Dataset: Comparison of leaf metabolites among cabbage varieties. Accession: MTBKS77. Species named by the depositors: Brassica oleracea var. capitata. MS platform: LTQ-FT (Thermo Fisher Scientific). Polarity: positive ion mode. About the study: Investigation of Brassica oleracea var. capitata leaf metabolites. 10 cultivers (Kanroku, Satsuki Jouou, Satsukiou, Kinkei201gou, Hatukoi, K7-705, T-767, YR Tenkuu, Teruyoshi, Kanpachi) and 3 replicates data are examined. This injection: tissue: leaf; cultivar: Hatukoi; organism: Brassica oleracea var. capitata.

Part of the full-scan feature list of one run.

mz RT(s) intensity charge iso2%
704.523 2617 3.2e4 - -
707.449 2619 9.3e3 - -
725.473 2619 7.6e3 - -
223.525 2621 1.2e4 - -
834.503 2621 7.3e3 - -
746.506 2623 1.8e4 - -
714.506 2623 1.3e4 - -
716.523 2623 1.2e4 - -
724.509 2623 8.9e3 - -
540.621 2623 8.6e3 - -
223.529 2625 1.2e4 - -
609.238 2627 1.2e4 - -
249.206 2631 2.0e4 - -
812.422 2631 7.5e3 - -
694.453 2633 1.7e4 - -
705.526 2633 1.7e4 - -
376.021 2633 1.4e4 - -
1219.781 2633 1.3e4 - -
575.494 2633 1.0e4 - -
545.943 2633 9.7e3 - -
733.478 2633 7.9e3 - -
463.131 2635 2.4e4 - -
309.997 2635 2.1e4 - -
327.271 2635 1.8e4 - -
389.112 2635 1.0e4 - -
600.507 2635 9.1e3 - -
825.548 2635 7.2e3 - -
685.426 2635 7.1e3 - -
711.463 2637 2.6e4 - -
1101.617 2637 1.7e4 - -
612.209 2637 1.4e4 - -
686.453 2637 1.3e4 - -
610.211 2637 1.1e4 - -
833.501 2637 1.1e4 - -
1102.770 2637 9.1e3 - -
1120.664 2637 7.1e3 - -
710.472 2639 1.4e4 - -
1316.742 2641 1.5e4 - -
696.469 2641 1.3e4 - -
308.000 2643 2.9e4 - -
